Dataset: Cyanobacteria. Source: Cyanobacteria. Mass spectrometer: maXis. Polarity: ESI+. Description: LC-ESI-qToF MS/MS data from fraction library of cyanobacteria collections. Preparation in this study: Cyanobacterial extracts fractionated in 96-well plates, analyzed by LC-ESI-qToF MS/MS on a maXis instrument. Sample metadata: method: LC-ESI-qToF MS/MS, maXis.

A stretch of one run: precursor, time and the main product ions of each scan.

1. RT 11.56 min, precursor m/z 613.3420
122.0978[10%]|136.1146[9%]|140.0647[10%]|158.9588[9%]|191.1921[8%]|235.1357[9%]|268.2884[9%]|270.9701[8%]|272.9736[8%]|281.0626[8%]|294.9434[8%]|299.0605[8%]|300.0548[11%]|301.1659[10%]|308.8928[10%]|327.8721[9%]|335.2213[8%]|341.1174[9%]|355.0748[8%]|356.0769[8%]|378.9010[8%]|429.6537[8%]|433.0638[8%]|476.2703[8%]|506.5636[9%]|512.2009[8%]|547.3256[10%]|563.8391[10%]|575.1571[8%]|607.1938[10%]|610.1732[8%]|610.6284[12%]|611.2822[16%]|611.3536[14%]|611.6640[13%]|613.3406[100%]

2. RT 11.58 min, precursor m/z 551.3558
127.0368[4%]|130.1604[4%]|147.9940[5%]|158.9668[5%]|186.0889[5%]|193.9874[5%]|224.9367[5%]|226.9521[9%]|240.2725[5%]|245.0968[6%]|247.8934[5%]|275.8619[4%]|282.3154[5%]|282.8909[7%]|284.2852[5%]|308.3511[5%]|310.8340[5%]|350.9357[6%]|365.2161[5%]|414.8661[4%]|443.2122[5%]|465.2512[5%]|481.2631[12%]|481.3922[5%]|482.2564[5%]|489.8965[6%]|492.5538[10%]|508.2631[5%]|511.3995[4%]|518.3454[5%]|548.4451[6%]|548.5780[7%]|549.4595[4%]|549.5627[7%]|549.6274[7%]|551.3553[100%]

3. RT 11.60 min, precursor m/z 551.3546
152.1387[10%]|158.9594[7%]|163.1115[8%]|165.0106[8%]|182.1543[8%]|201.0697[8%]|226.9547[9%]|243.1186[6%]|254.2987[12%]|279.2974[9%]|281.9044[10%]|282.3132[8%]|291.0499[9%]|378.3284[8%]|383.1634[9%]|425.2191[12%]|441.2998[10%]|479.2770[9%]|481.2568[28%]|482.2613[18%]|486.8225[7%]|492.5523[9%]|499.2047[9%]|503.2355[5%]|504.2466[9%]|507.3799[9%]|512.4043[10%]|534.4460[9%]|547.4485[7%]|548.3678[8%]|548.5719[15%]|549.2568[9%]|549.3235[8%]|549.3751[10%]|549.5755[5%]|551.3523[100%]

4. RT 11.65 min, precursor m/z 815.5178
147.1187[7%]|158.9648[14%]|204.1488[7%]|219.1536[7%]|226.9497[19%]|264.1804[6%]|297.0869[7%]|343.2158[7%]|347.1613[7%]|362.9240[8%]|388.9464[9%]|401.9671[7%]|443.2663[7%]|447.9068[6%]|457.3339[6%]|469.9055[8%]|471.7811[7%]|504.9254[7%]|599.3967[9%]|609.8007[8%]|679.4944[6%]|689.1573[6%]|727.5949[7%]|732.9841[7%]|751.4897[6%]|789.5008[8%]|793.1848[7%]|797.5291[7%]|801.5359[6%]|812.2945[7%]|812.5452[12%]|813.0865[9%]|813.2684[14%]|813.4590[8%]|813.4991[8%]|815.5115[100%]

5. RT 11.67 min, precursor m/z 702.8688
158.9623[27%]|226.9511[53%]|227.9518[8%]|288.1979[5%]|294.9399[10%]|362.8428[5%]|362.9260[32%]|365.9772[5%]|401.9398[7%]|425.5139[5%]|430.9142[100%]|430.9709[7%]|431.9244[14%]|432.9217[11%]|433.1140[6%]|433.9138[5%]|469.9273[7%]|487.3362[5%]|498.9012[35%]|553.8184[5%]|565.3955[5%]|566.8906[24%]|567.8945[8%]|570.0523[6%]|626.5312[5%]|634.8837[11%]|657.0330[5%]|698.9261[5%]|699.3992[7%]|699.5400[9%]|699.6091[5%]|700.0052[6%]|700.4100[6%]

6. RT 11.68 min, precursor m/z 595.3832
144.9949[8%]|155.0690[8%]|158.9619[15%]|173.0757[7%]|184.8892[13%]|189.0901[7%]|200.1141[8%]|202.9025[8%]|217.1021[7%]|226.9521[19%]|227.1960[7%]|243.9422[7%]|281.2998[8%]|287.3201[7%]|296.3330[8%]|320.8627[12%]|324.9446[7%]|325.0747[8%]|352.8398[10%]|362.9302[11%]|449.2791[7%]|492.5441[12%]|510.2798[7%]|525.2869[10%]|527.2990[9%]|529.2592[7%]|529.8271[7%]|535.5966[7%]|538.6039[8%]|555.4475[9%]|577.4558[7%]|582.2291[7%]|592.3819[7%]|593.3608[9%]|593.4564[7%]|595.3824[100%]

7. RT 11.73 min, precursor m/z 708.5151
224.1608[5%]|226.9507[9%]|265.9586[4%]|281.3025[4%]|291.2257[4%]|383.1328[18%]|387.2481[5%]|401.9306[6%]|430.7635[5%]|430.9136[5%]|432.9100[6%]|437.1502[6%]|439.2038[39%]|440.2074[12%]|471.8496[5%]|495.2647[100%]|495.3386[7%]|496.2686[46%]|497.2685[12%]|498.2697[5%]|537.9249[5%]|551.3253[67%]|551.4449[5%]|551.5302[6%]|552.3321[21%]|553.3450[7%]|607.3905[43%]|608.3965[13%]|628.8334[5%]|663.4531[88%]|663.5173[5%]|664.4563[37%]|665.4524[14%]|688.4095[5%]|706.5186[9%]|708.5088[97%]

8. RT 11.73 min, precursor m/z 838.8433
121.0739[9%]|158.9650[27%]|173.0788[49%]|175.0841[9%]|176.1479[12%]|176.9694[8%]|178.1628[9%]|217.1103[10%]|226.9500[100%]|227.9573[14%]|245.0806[10%]|245.1180[10%]|273.1639[10%]|320.8702[12%]|430.9109[33%]|431.9474[9%]|452.5025[8%]|469.9132[17%]|508.3113[8%]|513.7778[10%]|561.8315[9%]|566.8853[58%]|567.8934[13%]|568.8778[10%]|581.2476[8%]|592.8214[8%]|605.9038[8%]|634.8776[9%]|702.8580[46%]|725.7108[8%]|770.8353[14%]|825.5466[9%]|835.5224[11%]|835.5704[15%]|836.0697[10%]|838.8445[13%]

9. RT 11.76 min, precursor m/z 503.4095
133.0829[6%]|175.0132[6%]|184.8880[6%]|193.1012[5%]|195.1282[8%]|226.9488[10%]|245.0654[6%]|247.1198[5%]|275.1118[7%]|282.2784[5%]|291.2499[6%]|295.1930[7%]|296.9944[6%]|298.9870[6%]|320.8613[6%]|323.1467[5%]|326.9358[6%]|332.4105[8%]|337.1444[5%]|360.2200[6%]|371.2308[6%]|388.8525[9%]|437.2424[20%]|438.2415[7%]|459.8101[7%]|484.4929[5%]|496.8233[7%]|500.2896[5%]|500.5190[12%]|501.3314[13%]|501.3726[6%]|501.5156[7%]|501.8132[5%]|503.4048[100%]

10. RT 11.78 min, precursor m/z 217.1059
93.5588[8%]|120.5358[7%]|163.4975[7%]|175.8908[5%]|215.1194[12%]|217.1030[100%]

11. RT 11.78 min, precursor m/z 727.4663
685.4354[100%]|686.4377[43%]|687.4399[10%]

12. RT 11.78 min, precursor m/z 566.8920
90.9799[11%]|158.9631[81%]|163.1109[12%]|177.1097[12%]|197.0816[14%]|226.9505[100%]|232.1541[15%]|236.2414[11%]|265.9587[17%]|270.9776[13%]|291.1917[13%]|294.9390[22%]|295.9453[13%]|297.0076[17%]|298.3124[11%]|311.3141[11%]|312.3228[16%]|356.2303[14%]|360.9980[13%]|362.9243[92%]|364.6563[11%]|364.9262[18%]|366.9021[11%]|372.1626[18%]|393.3148[13%]|400.2804[13%]|430.9124[49%]|498.9275[13%]|532.3483[14%]|535.4064[12%]|539.2956[12%]|563.3420[14%]|564.3425[14%]|564.4385[12%]|565.3282[26%]|565.3749[12%]

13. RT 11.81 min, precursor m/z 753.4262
94.0368[6%]|94.0651[21%]|95.0664[10%]|197.9739[5%]|226.9521[13%]|266.9594[5%]|331.2352[5%]|335.8878[6%]|382.9128[5%]|384.2079[7%]|419.7524[9%]|424.2681[10%]|425.2541[5%]|430.9120[6%]|468.8754[6%]|495.2487[7%]|522.6121[5%]|533.8370[6%]|547.3442[10%]|559.2490[7%]|593.3833[5%]|637.7431[6%]|663.6542[6%]|665.4529[9%]|683.4321[7%]|684.9697[5%]|685.4316[100%]|686.3636[5%]|686.4350[49%]|687.4333[13%]|688.4316[8%]|691.4150[7%]|702.8570[6%]|726.4558[8%]|750.5093[8%]|753.4255[8%]

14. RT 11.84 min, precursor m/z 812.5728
121.0831[7%]|133.0878[7%]|135.0991[7%]|136.1079[6%]|146.1214[8%]|148.1102[7%]|149.1097[7%]|149.9228[8%]|150.0886[7%]|150.1275[100%]|151.1297[32%]|152.1191[7%]|156.1342[7%]|178.1050[7%]|205.9846[8%]|226.9507[19%]|265.9654[17%]|279.1978[7%]|304.9673[7%]|393.2610[9%]|401.9350[13%]|430.9090[8%]|469.7482[8%]|469.9261[7%]|483.3161[7%]|485.3116[8%]|485.7826[8%]|537.9020[8%]|539.9171[7%]|546.3644[9%]|551.8536[9%]|567.9023[7%]|693.9739[7%]|734.7216[7%]|773.8610[7%]|809.6268[7%]

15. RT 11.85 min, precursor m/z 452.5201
155.0721[6%]|201.0705[5%]|226.2531[5%]|227.9507[6%]|252.8766[6%]|276.2369[5%]|368.1753[7%]|377.8501[6%]|385.2414[5%]|386.2019[5%]|387.1803[5%]|388.8465[5%]|392.2920[6%]|393.1913[6%]|393.2220[7%]|413.1874[6%]|413.2770[6%]|421.0649[6%]|446.5306[5%]|452.5209[100%]

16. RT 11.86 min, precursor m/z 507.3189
127.1518[47%]|135.0007[42%]|140.0819[53%]|151.0660[36%]|197.9753[32%]|226.9491[33%]|229.7964[43%]|232.0860[35%]|254.1410[43%]|254.2838[34%]|333.2220[46%]|376.4123[33%]|381.2009[45%]|420.1710[35%]|437.2324[96%]|439.2177[31%]|441.2723[35%]|441.3105[36%]|443.0007[31%]|450.1886[36%]|459.2196[64%]|459.2793[30%]|464.2618[38%]|464.5191[37%]|465.5148[31%]|476.3120[33%]|489.8152[34%]|491.5478[39%]|492.5764[57%]|504.5133[100%]|505.3541[69%]|505.5072[77%]|505.7962[32%]

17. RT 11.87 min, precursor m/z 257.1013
133.0855[6%]|170.0935[7%]|184.0829[6%]|189.0850[6%]|192.8805[8%]|196.9847[6%]|214.8882[7%]|255.1902[5%]|257.0991[100%]

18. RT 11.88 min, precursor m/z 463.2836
127.1492[37%]|149.0253[29%]|150.0253[31%]|153.1002[31%]|158.9629[24%]|176.0288[32%]|183.0986[29%]|185.1077[32%]|199.0909[28%]|226.9524[100%]|227.1274[24%]|228.9620[22%]|236.0528[35%]|246.9734[36%]|259.1364[26%]|325.1075[41%]|365.1711[28%]|377.1877[28%]|389.2104[28%]|390.1022[28%]|393.2119[77%]|394.2263[32%]|419.3176[33%]|421.2271[28%]|421.3537[30%]|460.3253[46%]|460.4218[26%]|461.2648[26%]|461.3233[35%]

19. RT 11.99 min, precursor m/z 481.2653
107.9660[3%]|129.1563[2%]|129.9878[2%]|140.1448[2%]|158.9609[5%]|209.0394[2%]|218.1148[3%]|243.9369[2%]|257.9644[2%]|265.9626[2%]|343.0905[3%]|343.8947[2%]|346.0164[2%]|365.3794[2%]|379.8663[2%]|399.1669[2%]|399.2981[2%]|407.1953[2%]|411.2335[2%]|411.7422[2%]|413.2610[4%]|439.1277[2%]|441.1403[2%]|441.3013[10%]|442.2989[3%]|443.2991[3%]|446.2843[2%]|464.5209[3%]|468.5532[2%]|478.5295[3%]|478.5664[2%]|478.7754[2%]|478.9845[2%]|479.3243[2%]|479.4131[2%]|481.2625[100%]

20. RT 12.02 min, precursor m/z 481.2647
149.1314[3%]|174.9446[4%]|188.1058[4%]|190.0187[4%]|204.0775[3%]|226.9508[5%]|232.1300[3%]|254.2918[3%]|255.2829[4%]|265.9608[3%]|302.7496[4%]|346.1605[4%]|349.1775[3%]|355.1346[4%]|362.1980[3%]|375.3835[3%]|411.7436[3%]|413.2554[3%]|415.0235[3%]|437.3816[5%]|441.2964[18%]|442.2994[12%]|446.2965[4%]|447.2430[3%]|449.7551[3%]|468.5656[3%]|478.2857[4%]|478.7781[4%]|479.3326[5%]|479.4209[3%]|479.5353[5%]|481.2610[100%]

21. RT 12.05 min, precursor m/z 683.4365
158.9666[11%]|200.1016[5%]|207.0214[5%]|226.9467[16%]|242.9192[5%]|256.9604[6%]|265.9613[6%]|270.9800[7%]|315.1843[4%]|320.8666[7%]|331.1664[7%]|340.9651[4%]|388.8503[5%]|410.4005[5%]|411.1023[5%]|419.1637[5%]|423.1583[5%]|430.9149[5%]|445.2694[5%]|473.2974[5%]|495.2562[6%]|496.2621[5%]|498.8947[6%]|529.3294[5%]|547.8969[7%]|611.7801[6%]|613.3429[10%]|615.3500[5%]|677.7698[5%]|680.4824[7%]|680.6382[5%]|680.9550[5%]|681.3393[6%]|681.4053[15%]|681.4629[5%]|683.4294[100%]

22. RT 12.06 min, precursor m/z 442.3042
132.9927[39%]|194.2470[43%]|218.1019[35%]|219.1172[39%]|265.9548[33%]|281.2114[39%]|299.1577[36%]|314.7181[36%]|316.0648[38%]|350.2592[30%]|371.1562[34%]|377.1965[36%]|406.7076[42%]|410.2594[40%]|429.3175[35%]|439.2281[32%]|439.2883[30%]|440.3025[35%]|440.4271[30%]|440.4943[33%]|442.3004[100%]

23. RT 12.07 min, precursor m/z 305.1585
126.9644[4%]|129.9872[5%]|252.9944[4%]|261.1216[4%]|302.1325[5%]|303.1034[11%]|303.1363[9%]|303.1781[4%]|305.1555[100%]

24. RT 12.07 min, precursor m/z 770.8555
108.0882[7%]|122.0918[6%]|135.0087[7%]|155.1053[6%]|158.9642[39%]|197.9734[9%]|207.2650[7%]|210.9546[10%]|226.9496[100%]|227.9548[12%]|260.1897[7%]|296.2527[7%]|362.9254[21%]|392.2133[6%]|401.9335[10%]|422.8678[7%]|430.9097[46%]|431.9196[8%]|498.9004[22%]|523.6318[7%]|541.3251[7%]|558.4761[6%]|566.8883[20%]|605.9070[11%]|634.8753[31%]|655.4236[7%]|687.4679[7%]|702.8652[12%]|752.9931[7%]|763.4990[7%]|766.5448[6%]|767.5284[8%]|768.0206[6%]|768.1309[6%]|768.5060[7%]|769.1296[6%]

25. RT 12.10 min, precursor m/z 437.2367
58.0225[5%]|165.0051[7%]|165.1637[5%]|185.8877[7%]|199.0986[6%]|250.0032[6%]|252.8750[10%]|262.0913[5%]|265.9688[6%]|280.8321[6%]|282.3149[5%]|299.1588[5%]|301.1311[5%]|301.1811[5%]|320.8650[5%]|369.0785[6%]|374.2814[6%]|406.1995[6%]|431.8756[4%]|432.3431[4%]|434.1964[7%]|434.3072[4%]|435.1866[9%]|435.2145[7%]|437.2354[100%]

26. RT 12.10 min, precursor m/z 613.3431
108.0796[10%]|129.9876[8%]|135.0035[9%]|138.0275[12%]|158.9615[7%]|191.1727[8%]|207.0909[8%]|210.1092[9%]|217.1896[8%]|226.9511[9%]|227.1986[7%]|243.0907[8%]|243.9386[7%]|244.1656[8%]|245.1150[8%]|281.0423[7%]|282.0842[8%]|282.3144[15%]|283.3157[7%]|288.1331[9%]|321.2815[9%]|327.1154[7%]|391.1668[9%]|393.2006[9%]|460.9584[8%]|461.2062[9%]|489.1383[9%]|497.5861[9%]|507.5625[7%]|543.1760[7%]|587.3633[7%]|609.6769[8%]|610.3851[12%]|611.3622[25%]|611.4625[7%]|613.3393[100%]

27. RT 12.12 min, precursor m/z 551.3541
109.0794[5%]|111.0400[6%]|142.0597[6%]|150.1297[5%]|161.1346[6%]|186.0834[7%]|199.0988[5%]|200.0970[8%]|226.9530[15%]|240.2662[7%]|248.1252[7%]|254.2793[9%]|256.2648[5%]|257.2816[6%]|282.9744[5%]|285.2993[5%]|287.1344[6%]|296.2986[6%]|298.3507[5%]|331.1598[5%]|338.3405[6%]|419.2229[5%]|465.2438[8%]|481.2580[20%]|482.2674[6%]|483.2614[6%]|486.4048[5%]|503.2242[7%]|508.5472[62%]|508.7790[5%]|509.3358[5%]|509.5466[30%]|548.3792[6%]|549.3274[7%]|549.5652[8%]|551.3535[100%]

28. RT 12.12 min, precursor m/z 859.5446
153.8939[11%]|183.0578[10%]|200.9510[9%]|208.1350[8%]|209.1470[8%]|226.9493[36%]|251.1660[15%]|256.1679[12%]|270.9748[11%]|288.1876[12%]|295.1896[9%]|338.1721[8%]|353.0826[10%]|362.9277[13%]|388.7620[10%]|417.9402[12%]|430.8977[14%]|430.9311[10%]|438.5025[10%]|497.3159[10%]|524.8040[10%]|533.8658[10%]|539.3937[11%]|540.1797[9%]|604.6318[9%]|606.9144[11%]|608.8773[9%]|661.4835[9%]|664.8046[9%]|690.8619[10%]|695.4656[10%]|709.4443[9%]|728.7659[12%]|757.6078[16%]|801.8405[10%]|859.5391[100%]

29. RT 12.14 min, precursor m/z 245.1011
107.9663[5%]|136.1796[5%]|157.0679[5%]|160.1357[4%]|162.9080[6%]|168.0229[4%]|177.0518[4%]|185.1235[6%]|200.1026[6%]|226.0723[5%]|226.1239[6%]|226.8540[4%]|242.2632[4%]|242.2849[5%]|242.8739[4%]|243.0845[4%]|243.1179[15%]|243.1486[9%]|243.2803[4%]|245.0986[100%]

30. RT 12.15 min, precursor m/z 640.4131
94.0699[11%]|122.0969[13%]|158.9613[11%]|163.0021[11%]|165.0119[11%]|248.0846[11%]|265.9584[22%]|287.1447[13%]|294.9334[17%]|362.9281[15%]|401.9418[10%]|437.1520[15%]|456.6961[13%]|458.2839[14%]|483.9371[12%]|492.5565[13%]|505.3240[12%]|506.5775[11%]|507.9402[11%]|510.5811[11%]|535.2650[11%]|536.5736[10%]|543.4276[10%]|555.1915[12%]|569.3145[14%]|570.3256[11%]|591.2887[11%]|596.7690[13%]|600.9673[10%]|606.4149[11%]|636.5142[12%]|637.2996[13%]|637.3964[14%]|637.4411[13%]|638.6843[22%]|640.4101[100%]
